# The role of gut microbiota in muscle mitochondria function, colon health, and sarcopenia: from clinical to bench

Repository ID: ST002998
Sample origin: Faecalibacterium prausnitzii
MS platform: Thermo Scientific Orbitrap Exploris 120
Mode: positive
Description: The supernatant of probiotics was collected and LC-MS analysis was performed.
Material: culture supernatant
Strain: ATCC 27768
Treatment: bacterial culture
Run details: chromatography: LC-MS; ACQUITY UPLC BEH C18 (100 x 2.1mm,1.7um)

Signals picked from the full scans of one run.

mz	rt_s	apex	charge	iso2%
540.3	175	4.9e5	-	-
294.1	175	4.6e5	-	-
661.9	175	4.6e5	-	-
662.4	175	3.9e5	-	-
811.5	175	3.2e5	-	-
290.2	176	3.4e6	-	-
723.4	176	2.7e6	1	-
510.3	176	1.2e6	1	-
745.4	176	8.3e5	-	-
174.1	176	5.5e5	-	-
169.1	176	4.9e5	-	-
609.3	176	4.6e5	-	-
348.1	176	4.5e5	-	-
529.2	176	4.4e5	-	-
585.3	176	3.9e5	-	-
647.3	176	3.8e5	-	-
909.5	176	3.5e5	-	-
854.5	176	2.5e5	-	-
474.3	176	1.9e6	-	-
329.2	176	1.6e6	-	-
504.3	176	3.4e5	-	-
162.1	176	2.6e5	-	-
275.1	177	1.8e6	-	-
295.2	177	1.4e6	-	-
202.1	177	1.3e6	-	-
298.1	177	1.1e6	-	-
343.2	177	1.0e6	-	-
224.2	177	1.0e6	-	-
421.2	177	9.8e5	-	-
541.3	177	8.7e5	-	-
545.3	177	8.4e5	-	-
649.3	177	6.3e5	-	-
293.2	177	6.0e5	-	-
424.2	177	5.5e5	-	-
181.1	177	5.5e5	-	-
445.2	177	5.1e5	-	-
566.3	177	5.1e5	-	-
549.3	177	4.9e5	-	-
612.4	177	4.9e5	-	-
643.4	177	4.6e5	1	-
460.3	177	3.5e5	1	-
508.3	177	3.3e5	1	-
336.2	177	3.1e5	-	-
646.4	177	2.9e5	-	-
538.3	177	2.7e5	-	-
660.4	177	2.6e5	-	-
227.1	178	2.6e6	-	-
965.6	178	2.2e6	-	-
435.2	178	1.7e6	1	-
431.2	178	1.3e6	-	-
676.4	178	1.3e6	1	-
391.2	178	1.1e6	-	-
763.4	178	1.0e6	1	-
395.2	178	9.8e5	-	-
505.3	178	9.3e5	1	-
500.3	178	7.7e5	-	-
197.1	178	7.7e5	-	-
218.1	178	6.7e5	-	-
822.5	178	6.1e5	1	-
785.4	178	5.7e5	-	-
500.8	178	4.1e5	-	-
309.2	178	4.0e5	-	-
879.5	178	3.8e5	-	-
999.6	178	3.8e5	1	-
809.4	178	3.7e5	-	-
126.0	178	3.1e6	-	-
491.3	178	1.9e6	1	-
340.2	178	1.8e6	1	-
787.4	178	1.5e6	1	-
401.2	178	1.3e6	-	-
354.2	178	1.2e6	-	-
550.3	178	9.5e5	-	-
535.3	178	5.3e5	-	-
906.4	178	5.2e5	1	-
407.3	178	4.5e5	-	-
967.6	178	3.3e5	-	-
888.4	178	3.2e5	-	-
987.5	178	2.8e5	-	-
201.1	179	3.3e6	-	-
207.1	179	3.3e6	-	-
187.1	179	1.0e6	-	-
157.1	179	7.8e5	-	-
616.3	179	7.3e5	-	-
288.2	179	6.6e5	-	-
159.1	179	6.2e5	-	-
199.1	179	4.9e5	-	-
383.2	179	3.5e5	-	-
301.2	179	3.4e5	-	-
447.2	179	3.0e5	-	-
184.1	179	2.4e5	-	-
237.1	180	2.3e6	-	-
709.4	180	3.2e6	-	-
775.4	180	2.7e6	1	-
513.3	180	2.3e6	-	-
731.4	180	2.2e6	1	-
692.3	180	1.8e6	1	-
745.4	180	1.8e6	1	-
148.1	180	1.5e6	-	-
966.6	180	1.3e6	-	-
639.3	180	1.3e6	1	-
